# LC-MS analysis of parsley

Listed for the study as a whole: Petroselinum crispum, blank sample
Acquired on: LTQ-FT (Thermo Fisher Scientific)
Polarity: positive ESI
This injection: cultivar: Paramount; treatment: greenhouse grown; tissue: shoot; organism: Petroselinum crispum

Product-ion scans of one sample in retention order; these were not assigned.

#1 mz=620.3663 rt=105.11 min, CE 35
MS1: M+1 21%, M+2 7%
above 30% of base peak | 251.0731; 263.1298; 207.0774; 191.0325; 218.9365; 234.9922
10-30% | 278.9091; 323.1310; 294.9943; 306.9810; 221.1023; 350.8534
below 10% | 513.1158; 512.4847; 265.0347; 237.0491; 203.0908; 176.9143; 321.0576; 322.3635; 174.9887

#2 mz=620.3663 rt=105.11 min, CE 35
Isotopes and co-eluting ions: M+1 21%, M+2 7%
above 30% of base peak | 251.0397; 264.0889; 252.1174; 190.8926; 206.9373; 263.1224; 208.0464; 219.0311; 220.0201; 234.9653; 323.1853
10-30% | 235.9778; 513.9058; 278.9338; 192.1241; 221.0746; 280.0519; 603.1996; 512.8195; 351.9826
below 10% | 222.0562; 295.0171; 306.8555; 604.0538; 351.0995; 176.9857; 592.7260; 265.2932; 237.0582; 323.9261; 296.0289; 561.5043; 577.1702; 321.2057; 176.0984; 338.9885

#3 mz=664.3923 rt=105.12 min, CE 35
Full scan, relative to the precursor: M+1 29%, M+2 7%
above 30% of base peak | 607.3054; 587.9493; 486.1086; 623.1293; 608.4266; 251.1006
10-30% | 617.9495; 551.3165; 622.4526; 263.1139; 219.0662; 234.9798; 323.0411; 426.1558; 191.0519; 552.2349; 207.0715; 531.9153; 495.3270; 295.0226
below 10% | 600.0012; 411.3509; 640.6107; 279.2521; 350.7833; 321.0810; 556.7854; 437.9980; 394.9533; 338.1540; 646.2066; 366.9262; 635.8192; 655.6174; 582.1987; 236.9198

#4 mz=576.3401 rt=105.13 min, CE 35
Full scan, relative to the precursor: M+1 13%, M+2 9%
above 30% of base peak | 251.0253; 206.9523; 252.0198; 218.9415; 208.0165
10-30% | 191.0444; 262.9728; 468.8606; 278.9919; 306.8835; 264.0156; 469.8846; 559.1459; 235.0701; 351.8777; 162.9128; 219.9027
below 10% | 295.0856; 350.7521; 339.8472; 296.0433; 279.9884; 164.0500; 192.0702; 338.9883; 174.9348; 294.2825; 235.9781; 417.2786; 237.1187; 335.8356; 479.9202; 287.2078; 308.1018; 547.4932; 221.0404

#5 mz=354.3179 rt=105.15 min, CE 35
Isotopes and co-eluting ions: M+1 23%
above 30% of base peak | 313.1726; 331.0504
below 10% | 295.1944

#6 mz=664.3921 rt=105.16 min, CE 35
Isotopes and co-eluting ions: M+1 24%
above 30% of base peak | 588.0615; 486.1440
10-30% | 608.3286; 623.1235; 617.9035; 607.2843; 425.9729; 587.4123; 570.0466; 251.0348; 531.8647; 622.0641; 600.0350
below 10% | 551.2979; 263.0620; 221.1768; 437.9834; 384.0598; 234.9718; 640.8201; 552.2755; 207.0580; 191.0394; 219.0016; 645.7492; 628.1110; 581.9858; 502.0745; 620.0934; 646.8967; 496.3404; 278.9833; 632.2595; 618.8596; 635.2549; 558.9634

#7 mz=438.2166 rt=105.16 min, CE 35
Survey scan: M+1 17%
above 30% of base peak | 420.0374; 396.8447
10-30% | 394.1160; 392.0975; 419.3754; 381.1599; 429.3682; 395.8166; 394.9514; 417.4246; 371.7711; 378.0266; 402.0596; 338.2555
below 10% | 348.9298; 339.9680; 341.7502; 354.1578; 309.1235; 349.9665; 411.2080; 339.0470; 422.8809; 357.4196; 379.1927; 418.4163; 367.1542; 366.1833; 292.2403; 376.4034; 428.6759; 368.0539; 358.7499; 313.8569; 414.5015; 201.0718

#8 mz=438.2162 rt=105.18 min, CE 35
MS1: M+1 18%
above 30% of base peak | 420.0698; 391.8398
10-30% | 380.7765; 417.1286; 397.3643; 393.8630; 409.6678
below 10% | 407.6545; 348.9641; 414.7400; 340.1971; 393.0136; 426.5027; 348.1881; 326.1606; 306.0840; 335.3759; 379.0562; 387.6532; 365.4498; 310.2124; 366.9384; 356.9523; 343.9383; 341.8507; 394.8691; 428.5263; 324.1357; 164.0222; 327.2502; 352.4164; 429.2038; 415.8183; 402.1447; 423.1164

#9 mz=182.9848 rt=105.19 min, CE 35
above 30% of base peak | 141.8480

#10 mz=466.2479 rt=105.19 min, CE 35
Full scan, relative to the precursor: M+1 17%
above 30% of base peak | 448.3306; 424.9937; 430.3921
10-30% | 447.4384; 380.0093; 445.0731; 446.1684; 451.4429; 454.2727; 429.3485; 436.2000; 442.9120; 420.0698
below 10% | 438.3905; 421.9044; 375.7689; 378.1279; 392.0254; 437.3719; 439.9960; 355.3356; 334.1694; 347.2783; 462.5419; 367.9307; 365.0106; 254.2403; 361.8218; 409.6546; 324.4036; 424.0838; 319.9018; 450.1515; 435.2209; 335.1039; 449.0849

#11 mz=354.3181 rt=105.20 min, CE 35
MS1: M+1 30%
above 30% of base peak | 313.1803; 330.9333
below 10% | 295.1661

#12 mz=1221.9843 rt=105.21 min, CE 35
above 30% of base peak | 1090.0002; 989.9321
10-30% | 877.9113; 977.9832; 890.0127; 1091.0269
below 10% | 979.0203; 777.9896; 991.0736; 765.8990; 779.0096; 766.8618; 866.0492; 879.0118

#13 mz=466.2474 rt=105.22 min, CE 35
above 30% of base peak | 448.3688; 424.8959; 430.2424; 380.3192; 437.9216
10-30% | 422.4267; 375.8597; 451.5255; 453.9876; 406.8529; 425.8647; 412.3563; 409.2028; 373.2310; 438.9051; 456.6538; 420.3570; 391.9781; 408.3904; 354.9417; 405.8612; 444.1465; 361.9970; 434.8793; 421.3812; 338.2539; 440.3866; 444.9178; 449.0656
below 10% | 443.3405; 400.7016; 379.6651; 337.0712; 454.9813; 419.4936; 442.7387

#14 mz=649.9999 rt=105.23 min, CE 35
above 30% of base peak | 632.6081; 631.5114; 593.3649
10-30% | 411.0488; 634.7838; 311.3174; 622.5965; 603.9219; 609.1257; 626.9857; 608.1744; 643.3109; 579.4928
below 10% | 587.4141; 312.3292; 605.0579; 268.8904; 516.7758; 500.9398; 584.0010; 517.9742; 412.1658; 616.7552; 491.9897; 271.1458; 264.8640; 563.2892; 584.6225; 253.1642; 578.8271; 619.7897; 535.3924; 496.7291; 594.2501; 338.8354; 454.0930

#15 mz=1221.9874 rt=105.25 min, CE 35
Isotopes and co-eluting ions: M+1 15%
above 30% of base peak | 1089.9382; 1221.9698; 989.9766
10-30% | 977.9479; 878.0322; 1090.9677; 889.9972; 778.0471
below 10% | 990.9680; 979.0221; 879.1165; 765.9586; 865.9202; 1069.9500

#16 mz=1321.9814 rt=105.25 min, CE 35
above 30% of base peak | 1189.9474; 1089.9111; 977.9163
10-30% | 989.9686; 1190.9747; 1078.0059; 877.9794
below 10% | 1090.9556; 865.9098; 766.0227; 978.9541; 1079.0270; 879.0811; 966.0742; 991.0541; 1070.0352

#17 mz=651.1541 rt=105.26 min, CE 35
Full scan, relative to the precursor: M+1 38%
above 30% of base peak | 272.1274; 271.0509; 520.0709
10-30% | 519.1721; 633.7084
below 10% | 634.8708; 476.3595; 565.3381; 566.2178; 434.2118; 608.2567

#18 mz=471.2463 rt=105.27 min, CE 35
above 30% of base peak | 430.0368; 217.9635
10-30% | 452.9756; 447.3285
below 10% | 447.9800; 424.9530; 429.3384; 450.3477; 411.3805; 176.8425; 461.8004; 434.9541; 451.9181; 460.2051; 382.0767; 427.1105; 380.9225; 451.2504; 448.6516; 303.1533; 456.1386; 430.7957; 443.3271; 412.8395

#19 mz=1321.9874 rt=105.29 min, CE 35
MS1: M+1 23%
above 30% of base peak | 1189.9929; 1089.9958; 989.9758
10-30% | 978.0083; 1077.9402; 1191.0496; 877.9174
below 10% | 1091.1230; 866.1539; 979.0229; 1078.9399; 991.0107; 958.0884; 1169.9961; 879.0292

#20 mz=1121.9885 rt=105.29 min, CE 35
above 30% of base peak | 989.9905; 889.9789
10-30% | 878.0061; 991.0479; 778.0117
below 10% | 878.9565; 765.9782; 790.0039; 891.0620; 665.9822; 779.0804; 970.0480

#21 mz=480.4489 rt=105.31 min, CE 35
above 30% of base peak | 462.0540; 389.7863; 435.8797; 438.7633; 459.4886
10-30% | 407.7061; 451.3473; 439.6908; 319.0951; 463.1422; 450.3469; 420.3134; 436.9497; 471.3766; 433.3042; 437.9348; 469.1328; 464.7138; 452.0035; 408.7625; 390.9851; 417.8335; 441.9618; 466.2140; 445.8204; 404.2576
below 10% | 353.7259; 424.9455; 384.2014; 332.1027; 392.7654; 406.0426; 443.9891; 335.0038; 343.0894; 258.0933

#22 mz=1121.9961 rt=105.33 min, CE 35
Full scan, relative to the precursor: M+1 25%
above 30% of base peak | 989.9231; 889.9578
10-30% | 877.9642; 991.0720; 778.0172
below 10% | 790.0294; 890.9403; 879.0078; 765.8946; 970.1160; 678.0824; 766.9486; 666.0070

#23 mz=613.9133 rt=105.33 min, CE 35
above 30% of base peak | 590.8819; 600.3785; 572.8129; 595.7648; 583.3810; 604.4177; 567.1602; 596.6295; 207.0440; 571.9862
10-30% | 589.2264; 550.8276; 582.3780; 501.6088; 569.3637; 334.0445; 576.9666; 584.3046; 602.1414; 198.9788; 565.4330; 594.3049; 468.3224; 542.5782; 356.2244; 593.0415; 328.9661; 456.1729; 500.7531; 593.6691; 567.8392; 269.2479; 430.9291; 589.9810; 580.8299; 462.1811

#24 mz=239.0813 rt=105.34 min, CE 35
above 30% of base peak | 221.0369
below 10% | 197.8189; 210.9228; 160.9598

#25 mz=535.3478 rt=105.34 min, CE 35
above 30% of base peak | 519.4151; 281.0260
10-30% | 518.7597; 493.7488
below 10% | 267.0510; 511.7798; 298.7625; 498.8527; 520.7300; 514.2389; 515.0383; 466.3386; 453.5041

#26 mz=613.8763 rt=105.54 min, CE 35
above 30% of base peak | 572.8867; 590.5963; 567.6837; 523.7746; 596.9896; 598.3674; 541.5962; 603.9073; 595.8443; 501.3223
10-30% | 591.9598; 300.0575; 600.4199; 546.8790; 508.8314; 578.6721; 539.2426; 487.9627; 532.7264; 317.2669; 436.0733; 551.7533; 542.4699; 572.1480; 568.5098; 495.2593; 366.4107; 395.8735; 569.2380
below 10% | 524.9844; 514.5044; 539.9266; 528.2166; 511.3849; 469.0221; 356.1861

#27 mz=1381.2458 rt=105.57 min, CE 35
above 30% of base peak | 1294.3320

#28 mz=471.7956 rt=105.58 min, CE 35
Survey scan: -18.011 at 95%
above 30% of base peak | 461.8325; 428.6893; 441.9541; 453.2044; 462.6617; 430.1494; 334.1482; 217.8104
10-30% | 432.3791; 426.1283; 450.7971; 323.8323; 448.7554; 208.1272
below 10% | 380.9889

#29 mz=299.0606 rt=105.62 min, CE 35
above 30% of base peak | 283.2256; 290.2003; 281.2640; 270.9299; 277.1370
10-30% | 293.7165; 261.7974; 253.0353; 253.9980; 238.9703; 255.0198; 242.2969; 277.9442
below 10% | 240.2575; 179.9819; 275.1523; 237.0795

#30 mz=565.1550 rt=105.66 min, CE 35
above 30% of base peak | 271.1206; 433.0287
below 10% | 415.0757; 542.1830; 541.4929; 403.3229

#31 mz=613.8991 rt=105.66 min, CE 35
above 30% of base peak | 604.6245; 572.8922; 595.3957; 570.0499; 524.0607; 554.5521; 479.2972; 536.1103; 359.9922

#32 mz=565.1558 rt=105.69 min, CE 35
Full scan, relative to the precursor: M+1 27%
above 30% of base peak | 271.0794; 433.0094
below 10% | 403.2424

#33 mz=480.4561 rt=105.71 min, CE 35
above 30% of base peak | 389.8491; 434.8678; 436.0166; 457.6655; 438.4129; 462.0446; 428.8894; 434.2520
10-30% | 471.2758; 407.8203; 440.0491; 420.8069; 251.7740; 462.6873; 436.8224; 390.8884; 472.5168; 419.7940; 421.7282
below 10% | 449.5011; 406.0403; 308.2171; 454.0355; 414.4926; 465.8827; 408.8396; 425.0698

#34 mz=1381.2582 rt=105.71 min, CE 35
above 30% of base peak | 1322.0636

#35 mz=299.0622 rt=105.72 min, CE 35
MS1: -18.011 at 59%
above 30% of base peak | 281.1696; 254.9135; 283.1948; 239.0088
10-30% | 280.1641; 289.8859; 237.0417; 227.9294; 287.0328; 242.1412; 242.8471; 275.3365; 191.0331; 285.1104; 257.1955
below 10% | 253.0687; 255.7709; 241.2239; 214.9481; 277.0410

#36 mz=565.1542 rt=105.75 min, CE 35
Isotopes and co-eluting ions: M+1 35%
above 30% of base peak | 271.1006; 272.1968; 434.1674
10-30% | 433.0219
below 10% | 488.3037; 483.7350; 478.7994; 366.9218; 404.1718; 475.7884; 525.0463; 275.7813

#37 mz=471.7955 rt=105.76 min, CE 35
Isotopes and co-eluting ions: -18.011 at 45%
above 30% of base peak | 456.7454; 453.8033; 425.0093; 405.9554; 430.0216; 453.0611; 467.3368; 397.3105; 427.7032; 399.1664
10-30% | 435.3643; 426.0104; 452.3426; 386.2570; 399.8782; 382.3192; 457.8378; 426.9963; 424.1377; 445.0769; 448.7148; 381.4628; 319.2215; 310.8460
below 10% | 432.1110; 299.0038; 430.8168; 177.1058; 400.6765; 322.1663; 182.8456; 369.2243

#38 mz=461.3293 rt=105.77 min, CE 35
above 30% of base peak | 193.0038; 207.0285
10-30% | 415.2758; 208.9962; 425.2935; 440.9029; 224.8900
below 10% | 176.8935; 195.0009; 452.9276; 442.8006; 190.9426; 226.8455; 419.7302; 420.8922; 333.0698; 450.3140; 430.7898; 392.1313; 432.7683; 435.3571

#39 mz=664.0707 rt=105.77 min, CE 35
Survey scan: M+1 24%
above 30% of base peak | 587.9876; 486.1160
10-30% | 426.1895; 531.9500; 607.3237; 618.0785; 600.0717
below 10% | 623.1948; 603.8458; 570.2206; 597.8271; 620.5949; 551.7068; 589.9566; 551.1033; 523.3507

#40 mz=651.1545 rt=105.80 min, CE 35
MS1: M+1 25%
above 30% of base peak | 271.0397; 519.0712
below 10% | 475.1333; 599.0450; 627.3244; 607.5769; 433.0987
